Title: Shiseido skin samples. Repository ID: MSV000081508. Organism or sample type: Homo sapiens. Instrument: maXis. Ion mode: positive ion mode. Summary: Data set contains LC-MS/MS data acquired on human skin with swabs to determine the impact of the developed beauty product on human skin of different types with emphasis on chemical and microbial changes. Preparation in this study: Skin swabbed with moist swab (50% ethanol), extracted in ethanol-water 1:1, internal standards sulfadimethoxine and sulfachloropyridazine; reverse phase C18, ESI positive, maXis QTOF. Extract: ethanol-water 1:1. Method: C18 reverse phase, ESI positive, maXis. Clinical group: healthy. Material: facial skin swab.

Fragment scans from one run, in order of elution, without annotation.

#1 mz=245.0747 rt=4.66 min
[
	245.077 <100>
	221.070 <3>
	165.998 <2>
	118.085 <3>
]

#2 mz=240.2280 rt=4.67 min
[
	240.230 <100>
	232.204 <5>
	227.217 <4>
	212.923 <12>
	173.914 <13>
	151.101 <14>
	137.093 <15>
	133.085 <16>
	121.992 <14>
	89.064 <12>
]

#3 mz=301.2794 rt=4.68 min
[
	301.284 <83>
	241.236 <10>
	240.231 <100>
]

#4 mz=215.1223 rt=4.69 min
[
	202.075 <37>
	182.021 <10>
	123.065 <54>
	111.854 <13>
	105.076 <27>
	105.052 <100>
]

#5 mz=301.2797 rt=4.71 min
[
	301.283 <79>
	283.169 <4>
	241.236 <16>
	240.231 <100>
]

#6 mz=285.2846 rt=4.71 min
[
	267.280 <4>
	267.107 <12>
	261.922 <5>
	241.231 <18>
	240.945 <4>
	240.230 <100>
	240.196 <6>
	194.983 <6>
	183.204 <6>
	183.160 <5>
	178.152 <8>
	156.889 <5>
	123.094 <9>
]

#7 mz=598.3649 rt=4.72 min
[
	579.874 <20>
	546.035 <15>
	510.756 <18>
	490.828 <17>
	485.293 <16>
	404.257 <17>
	370.265 <19>
	345.191 <21>
	343.213 <15>
	332.899 <16>
	323.213 <21>
	301.705 <17>
	227.118 <19>
	226.948 <22>
	214.920 <16>
	175.133 <35>
	163.136 <19>
	162.117 <28>
	161.114 <61>
	147.104 <100>
	134.086 <15>
	133.088 <32>
	130.101 <15>
	118.096 <14>
	117.094 <88>
	103.077 <74>
	101.058 <28>
	89.059 <28>
]

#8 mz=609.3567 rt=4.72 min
[
	609.361 <100>
	607.384 <9>
	607.354 <5>
	606.885 <11>
	606.348 <4>
	556.840 <3>
	543.324 <3>
	361.183 <3>
	340.349 <3>
	320.193 <3>
	268.157 <3>
	265.220 <4>
	265.167 <3>
	261.155 <3>
	259.176 <3>
	248.165 <3>
	235.154 <4>
	227.183 <3>
	191.127 <4>
	189.046 <3>
	177.111 <14>
	173.116 <5>
	162.118 <3>
	147.098 <10>
	133.086 <7>
	131.076 <4>
	103.076 <20>
	89.054 <3>
]

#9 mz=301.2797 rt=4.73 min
[
	285.165 <3>
	284.183 <5>
	283.166 <3>
	265.038 <6>
	257.117 <3>
	245.097 <5>
	242.231 <4>
	241.233 <21>
	240.231 <100>
	231.962 <3>
	202.007 <3>
]

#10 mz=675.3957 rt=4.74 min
[
	675.399 <100>
	673.425 <17>
	672.917 <20>
	672.392 <13>
	653.379 <5>
	631.409 <6>
	622.412 <5>
	558.197 <5>
	470.152 <5>
	457.314 <5>
	425.279 <5>
	371.684 <5>
	353.219 <5>
	307.230 <6>
	287.009 <5>
	283.174 <5>
	219.138 <7>
	205.140 <9>
	195.100 <5>
	180.103 <7>
	177.108 <5>
	175.095 <6>
	163.062 <6>
	161.116 <10>
	145.083 <7>
	133.084 <13>
	103.076 <13>
	75.037 <6>
]

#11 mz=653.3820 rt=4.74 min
[
	653.390 <100>
	651.418 <16>
	650.900 <22>
	650.381 <10>
	614.834 <9>
	596.788 <8>
	593.236 <7>
	587.636 <6>
	579.132 <8>
	554.412 <5>
	546.791 <6>
	521.808 <6>
	467.847 <6>
	418.827 <6>
	415.862 <6>
	388.245 <6>
	361.993 <7>
	283.181 <7>
	243.117 <7>
	221.131 <7>
	219.118 <6>
	205.109 <8>
	191.132 <7>
	177.113 <9>
	165.063 <6>
	147.120 <8>
	133.086 <8>
	117.091 <7>
]

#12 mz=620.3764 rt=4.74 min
[
	618.844 <26>
	617.367 <28>
	584.316 <35>
	573.778 <26>
	559.035 <25>
	540.003 <33>
	506.802 <26>
	503.994 <31>
	437.203 <37>
	419.829 <25>
	418.944 <37>
	415.220 <32>
	371.251 <33>
	358.233 <27>
	356.243 <32>
	323.206 <26>
	315.337 <31>
	271.913 <29>
	212.907 <25>
	202.122 <33>
	177.113 <43>
	169.105 <29>
	147.104 <69>
	133.106 <33>
	133.082 <29>
	117.089 <100>
	103.075 <68>
	89.061 <68>
]

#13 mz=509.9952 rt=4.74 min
[
	508.001 <37>
	507.939 <18>
	507.702 <17>
	507.492 <100>
	507.244 <22>
	504.274 <19>
	498.498 <30>
	489.195 <17>
	487.269 <20>
	461.277 <20>
	433.936 <17>
	405.929 <23>
	389.154 <19>
	361.951 <19>
	349.176 <18>
	334.909 <20>
	331.152 <18>
	290.936 <19>
	245.139 <19>
	228.915 <22>
	209.141 <25>
	204.054 <23>
	193.009 <20>
	191.134 <17>
	177.111 <49>
	151.082 <19>
	133.083 <23>
	89.057 <47>
]

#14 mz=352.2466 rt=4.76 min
[
	352.252 <100>
	349.171 <4>
	343.235 <1>
	336.857 <7>
	331.043 <4>
	327.911 <3>
	324.254 <6>
	316.196 <4>
	300.120 <5>
	293.195 <8>
	275.856 <6>
	270.020 <3>
	269.926 <3>
	261.037 <5>
	239.946 <7>
	187.113 <5>
	184.068 <14>
	182.041 <4>
	168.052 <3>
]

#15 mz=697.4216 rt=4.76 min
[
	697.421 <100>
	693.959 <10>
	688.743 <9>
	681.572 <13>
	675.082 <12>
	673.225 <17>
	665.579 <9>
	651.717 <13>
	649.978 <9>
	589.694 <10>
	580.292 <9>
	532.333 <9>
	506.380 <13>
	505.295 <13>
	463.089 <12>
	455.284 <10>
	447.758 <9>
	428.369 <14>
	420.899 <15>
	397.243 <13>
	323.207 <10>
	233.063 <12>
	217.086 <10>
	205.139 <11>
	177.106 <10>
	153.069 <11>
	151.085 <14>
	103.077 <15>
]

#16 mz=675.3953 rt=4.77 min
[
	675.399 <100>
	672.943 <19>
	672.883 <31>
	659.311 <18>
	651.335 <28>
	633.034 <15>
	622.834 <18>
	562.806 <14>
	558.775 <20>
	551.797 <21>
	543.337 <19>
	511.288 <15>
	510.376 <20>
	460.850 <17>
	448.802 <18>
	424.847 <16>
	418.837 <19>
	417.829 <25>
	384.782 <19>
	368.871 <16>
	335.100 <18>
	286.054 <18>
	271.144 <16>
	239.196 <19>
	202.006 <28>
	191.069 <15>
	131.071 <22>
	127.077 <19>
]

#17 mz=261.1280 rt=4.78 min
[
	261.131 <100>
	259.252 <6>
	247.958 <4>
	238.014 <8>
	231.926 <6>
	214.951 <6>
	143.091 <7>
]

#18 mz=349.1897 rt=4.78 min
[
	347.219 <66>
	345.899 <91>
	338.899 <60>
	331.882 <54>
	322.376 <52>
	314.877 <48>
	314.203 <43>
	311.876 <57>
	308.911 <53>
	306.246 <100>
	300.102 <17>
	297.255 <16>
	295.861 <51>
	289.214 <84>
	288.963 <23>
	288.221 <63>
	287.842 <56>
	287.194 <28>
	269.903 <36>
	232.939 <64>
	230.923 <36>
	229.191 <56>
	221.116 <57>
	216.883 <80>
	206.060 <37>
	199.147 <43>
	193.128 <40>
	161.123 <52>
]

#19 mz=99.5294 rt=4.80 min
[
	97.029 <72>
	88.024 <55>
	87.003 <46>
	82.013 <26>
	79.017 <100>
]

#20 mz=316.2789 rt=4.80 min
[
	316.282 <27>
	307.119 <4>
	300.272 <3>
	298.271 <28>
	295.116 <6>
	290.892 <5>
	281.264 <16>
	280.261 <100>
	279.251 <6>
	278.922 <6>
	266.860 <6>
	263.237 <4>
	260.889 <4>
	251.253 <5>
	250.254 <6>
	248.248 <7>
	220.929 <5>
	215.219 <4>
	213.234 <4>
	197.187 <4>
	191.024 <3>
	139.157 <7>
	125.144 <5>
	95.085 <5>
	94.065 <8>
	88.046 <7>
	86.061 <4>
]

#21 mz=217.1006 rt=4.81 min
[
	217.104 <100>
	198.953 <6>
	197.982 <9>
	194.971 <7>
	157.083 <13>
	156.963 <7>
	138.069 <9>
	94.130 <2>
]

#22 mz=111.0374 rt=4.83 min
[
	99.870 <11>
	99.009 <47>
	98.040 <14>
	97.025 <40>
	88.028 <48>
	79.018 <100>
]

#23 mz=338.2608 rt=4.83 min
[
	329.872 <88>
	302.975 <57>
	298.888 <58>
	279.217 <72>
	256.878 <88>
	177.041 <100>
	123.115 <57>
	117.090 <83>
	103.075 <71>
]

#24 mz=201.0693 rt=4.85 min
[
	201.072 <100>
	190.962 <20>
	187.134 <14>
	184.964 <14>
	183.166 <18>
	182.980 <13>
	176.968 <4>
	168.037 <4>
	158.119 <17>
]

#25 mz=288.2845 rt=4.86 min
[
	288.288 <100>
	286.097 <9>
	251.909 <19>
	250.865 <3>
	242.240 <8>
	240.229 <10>
	233.011 <12>
	227.195 <5>
	197.113 <8>
	193.046 <3>
	106.084 <11>
]

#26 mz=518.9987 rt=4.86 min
[
	517.318 <26>
	516.514 <43>
	508.051 <29>
	507.556 <31>
	507.499 <96>
	504.581 <21>
	500.807 <26>
	499.493 <34>
	498.510 <34>
	490.247 <27>
	488.415 <27>
	484.296 <24>
	480.579 <35>
	451.495 <24>
	445.168 <22>
	393.264 <21>
	387.238 <26>
	386.466 <30>
	381.222 <27>
	321.928 <22>
	216.132 <37>
	189.144 <21>
	177.110 <35>
	161.120 <35>
	147.100 <31>
	133.108 <22>
	103.076 <100>
	87.081 <27>
]

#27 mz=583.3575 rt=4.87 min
[
	581.827 <19>
	581.321 <47>
	579.845 <19>
	567.347 <16>
	566.198 <15>
	540.420 <18>
	525.056 <20>
	519.307 <18>
	461.270 <17>
	297.190 <31>
	267.188 <16>
	209.189 <21>
	209.130 <17>
	205.141 <53>
	196.116 <19>
	195.125 <14>
	161.112 <36>
	149.109 <15>
	148.102 <21>
	147.127 <14>
	147.100 <49>
	133.089 <49>
	131.106 <16>
	131.048 <14>
	117.090 <94>
	104.085 <14>
	103.075 <100>
	89.060 <29>
]

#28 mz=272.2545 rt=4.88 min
[
	272.254 <100>
	267.008 <5>
	254.874 <19>
	254.246 <38>
	236.944 <28>
	234.942 <22>
	229.132 <25>
	205.930 <21>
	133.063 <23>
]

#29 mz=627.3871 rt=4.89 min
[
	625.841 <37>
	625.336 <36>
	575.540 <14>
	567.347 <25>
	542.722 <15>
	464.805 <13>
	435.246 <13>
	333.186 <15>
	329.195 <21>
	318.226 <16>
	306.172 <15>
	289.171 <16>
	275.175 <17>
	262.156 <17>
	253.151 <31>
	246.143 <15>
	237.172 <13>
	209.125 <22>
	191.129 <37>
	178.106 <16>
	177.109 <52>
	158.095 <40>
	149.101 <14>
	147.101 <93>
	133.085 <31>
	131.070 <13>
	117.090 <43>
	103.074 <100>
]

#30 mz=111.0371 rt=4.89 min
[
	100.030 <39>
	99.916 <16>
	88.023 <100>
	87.002 <16>
	79.016 <38>
	74.928 <29>
]

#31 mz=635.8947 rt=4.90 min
[
	633.918 <29>
	610.365 <19>
	601.303 <19>
	583.355 <23>
	567.315 <19>
	541.262 <19>
	520.313 <23>
	507.323 <40>
	506.830 <21>
	499.826 <26>
	477.281 <24>
	469.469 <29>
	463.070 <19>
	460.480 <27>
	357.787 <27>
	337.207 <19>
	319.694 <27>
	230.976 <28>
	222.142 <21>
	177.111 <20>
	165.123 <20>
	147.102 <50>
	131.103 <24>
	131.068 <31>
	129.090 <36>
	118.091 <20>
	105.082 <26>
	103.075 <100>
]

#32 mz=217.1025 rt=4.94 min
[
	217.105 <100>
	213.046 <5>
	212.939 <9>
	192.982 <10>
	174.127 <12>
	173.129 <9>
	164.983 <9>
]

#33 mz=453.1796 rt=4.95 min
[
	451.310 <49>
	451.266 <57>
	451.032 <56>
	442.984 <57>
	434.876 <58>
	434.306 <70>
	428.325 <100>
	425.331 <55>
	417.818 <71>
	415.387 <61>
	411.889 <61>
	407.229 <44>
	401.860 <69>
	397.869 <59>
	397.818 <85>
	379.353 <81>
	374.879 <88>
	370.801 <79>
	366.872 <68>
	349.152 <56>
	327.088 <93>
	289.946 <93>
	279.887 <54>
	272.122 <99>
	242.855 <87>
	203.125 <45>
	180.145 <70>
	171.133 <67>
]

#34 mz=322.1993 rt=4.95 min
[
	322.202 <100>
	320.219 <10>
	304.036 <16>
	295.101 <9>
	292.900 <12>
	277.098 <13>
	201.944 <27>
	142.031 <16>
	140.036 <88>
]

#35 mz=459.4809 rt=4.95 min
[
	449.415 <5>
	449.276 <5>
	443.283 <6>
	436.185 <5>
	430.317 <7>
	396.833 <3>
	393.179 <4>
	379.805 <4>
	359.204 <4>
	334.818 <4>
	310.935 <5>
	268.826 <4>
	243.151 <3>
	231.254 <28>
	230.247 <100>
	213.102 <5>
	191.128 <7>
	121.080 <3>
	115.042 <7>
]

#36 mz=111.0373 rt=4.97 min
[
	99.012 <100>
	96.009 <81>
	88.023 <66>
]

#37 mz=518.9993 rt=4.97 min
[
	516.505 <15>
	510.488 <20>
	508.495 <16>
	508.005 <24>
	507.488 <59>
	505.883 <18>
	501.812 <14>
	498.485 <100>
	481.104 <13>
	465.291 <18>
	455.807 <14>
	452.945 <14>
	451.491 <19>
	450.989 <12>
	442.491 <21>
	432.307 <12>
	430.758 <16>
	414.863 <18>
	401.143 <13>
	377.131 <11>
	319.949 <16>
	294.716 <18>
	289.087 <13>
	260.916 <14>
	246.094 <17>
	232.112 <12>
	158.092 <19>
	91.054 <15>
]

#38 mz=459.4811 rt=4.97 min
[
	442.175 <5>
	434.534 <3>
	425.313 <4>
	417.130 <4>
	414.842 <3>
	405.360 <6>
	399.265 <4>
	393.803 <3>
	392.840 <5>
	380.789 <4>
	370.875 <4>
	368.351 <4>
	357.305 <6>
	323.022 <7>
	318.346 <4>
	306.831 <7>
	301.282 <3>
	296.919 <5>
	285.071 <4>
	251.075 <3>
	231.248 <28>
	230.246 <100>
	228.267 <5>
]

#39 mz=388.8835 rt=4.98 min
[
	386.889 <48>
	386.307 <27>
	380.389 <34>
	371.284 <23>
	370.884 <100>
	368.887 <30>
	356.894 <25>
	353.268 <21>
	346.856 <24>
	341.877 <24>
	341.361 <27>
	340.112 <28>
	332.873 <31>
	332.843 <21>
	330.012 <22>
	325.833 <24>
	323.225 <32>
	316.847 <39>
	310.909 <25>
	296.190 <25>
	284.260 <34>
	281.844 <21>
	281.174 <34>
	275.854 <19>
	249.899 <20>
	246.866 <20>
	158.123 <28>
	156.946 <20>
]

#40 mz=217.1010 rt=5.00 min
[
	217.105 <100>
	185.098 <10>
	181.037 <7>
	101.061 <8>
]

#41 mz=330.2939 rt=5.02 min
[
	330.294 <26>
	324.870 <18>
	316.236 <27>
	313.212 <18>
	312.968 <17>
	308.926 <17>
	307.884 <16>
	295.286 <17>
	294.917 <17>
	294.284 <100>
	293.262 <17>
	292.258 <12>
	289.023 <8>
	284.927 <20>
	281.184 <7>
	277.242 <7>
	276.268 <8>
	265.265 <16>
	264.265 <16>
	260.925 <15>
	252.270 <18>
	251.209 <19>
	245.221 <21>
	228.231 <19>
	189.149 <14>
	149.134 <19>
	135.091 <18>
	109.098 <20>
]

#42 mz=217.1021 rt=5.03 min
[
	217.105 <100>
	171.007 <13>
	129.086 <19>
	110.008 <3>
]

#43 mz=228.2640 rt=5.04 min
[
	228.267 <100>
	117.996 <1>
]

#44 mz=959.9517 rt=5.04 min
[
	959.961 <100>
	957.977 <17>
	957.589 <14>
	956.583 <8>
	955.635 <5>
	944.684 <8>
	944.474 <6>
	944.100 <5>
	934.092 <6>
	910.614 <5>
	889.165 <9>
	846.700 <6>
	816.139 <10>
	808.976 <10>
	802.057 <12>
	775.061 <15>
	734.661 <9>
	713.069 <9>
	676.638 <7>
	652.825 <5>
	622.634 <7>
	619.599 <11>
	584.791 <10>
	529.159 <8>
	430.760 <13>
	389.256 <11>
	290.867 <14>
	212.152 <9>
]

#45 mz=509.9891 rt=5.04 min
[
	507.994 <35>
	507.491 <92>
	498.492 <100>
	498.147 <32>
	384.019 <49>
	378.221 <32>
	347.196 <35>
	321.934 <39>
	253.179 <32>
	247.082 <54>
	236.156 <34>
	235.126 <39>
	231.136 <66>
	223.156 <39>
	221.133 <32>
	199.087 <36>
	191.131 <44>
	184.106 <43>
	177.111 <88>
	161.119 <47>
	147.106 <66>
	129.085 <97>
	117.091 <61>
	105.074 <41>
	103.075 <78>
	95.008 <56>
	89.056 <35>
	87.043 <43>
]

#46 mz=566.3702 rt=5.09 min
[
	556.725 <30>
	539.052 <26>
	506.304 <27>
	495.240 <23>
	446.106 <23>
	428.832 <25>
	425.295 <23>
	378.122 <28>
	368.883 <32>
	345.216 <24>
	289.197 <25>
	263.185 <30>
	254.140 <28>
	238.144 <28>
	235.157 <43>
	199.089 <37>
	187.112 <41>
	177.115 <56>
	175.133 <39>
	165.105 <28>
	161.125 <23>
	149.112 <23>
	147.099 <65>
	133.090 <68>
	132.111 <29>
	117.090 <40>
	103.078 <100>
	87.044 <24>
]

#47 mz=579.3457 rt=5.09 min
[
	579.352 <100>
	577.370 <9>
	577.304 <6>
	576.873 <14>
	555.744 <4>
	475.328 <4>
	467.846 <3>
	438.839 <4>
	416.732 <4>
	411.372 <3>
	401.854 <3>
	401.221 <4>
	334.183 <4>
	331.903 <5>
	309.179 <4>
	256.093 <3>
	253.150 <3>
	241.137 <4>
	219.123 <4>
	209.142 <7>
	191.126 <5>
	175.134 <8>
	161.116 <4>
	153.057 <4>
	131.106 <5>
	121.107 <4>
	117.088 <4>
	103.072 <5>
]

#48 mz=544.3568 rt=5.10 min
[
	541.659 <21>
	541.315 <21>
	509.510 <21>
	461.303 <21>
	454.805 <22>
	433.226 <22>
	431.251 <21>
	349.780 <33>
	347.901 <25>
	274.888 <22>
	264.901 <21>
	241.836 <22>
	235.151 <26>
	220.148 <30>
	207.991 <22>
	206.147 <23>
	199.096 <24>
	195.106 <31>
	193.152 <28>
	183.082 <26>
	161.117 <69>
	161.016 <22>
	147.104 <26>
	133.087 <37>
	117.090 <100>
	103.076 <97>
	101.059 <23>
	89.059 <25>
]

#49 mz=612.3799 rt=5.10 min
[
	610.345 <26>
	592.826 <19>
	580.345 <19>
	559.352 <26>
	544.799 <18>
	488.284 <18>
	487.026 <21>
	455.815 <24>
	440.368 <21>
	428.824 <23>
	404.229 <18>
	386.270 <23>
	375.367 <21>
	374.227 <19>
	341.228 <17>
	332.258 <25>
	279.175 <23>
	191.128 <32>
	177.114 <24>
	175.130 <38>
	175.094 <24>
	160.093 <34>
	147.100 <93>
	133.086 <26>
	131.103 <25>
	117.093 <100>
	115.075 <17>
	87.048 <22>
]

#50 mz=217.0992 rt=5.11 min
[
	200.112 <100>
	185.092 <75>
	100.075 <45>
]

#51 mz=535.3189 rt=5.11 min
[
	535.326 <100>
	532.811 <8>
	532.320 <9>
	526.991 <8>
	487.369 <8>
	472.917 <8>
	450.788 <9>
	421.246 <8>
	391.258 <8>
	389.387 <8>
	387.232 <9>
	384.241 <7>
	379.459 <12>
	369.878 <9>
	360.848 <9>
	315.011 <8>
	310.169 <7>
	303.888 <9>
	301.857 <10>
	283.901 <12>
	276.884 <9>
	262.173 <8>
	209.143 <8>
	169.087 <11>
	161.117 <8>
	147.105 <15>
	133.087 <9>
	103.073 <8>
]
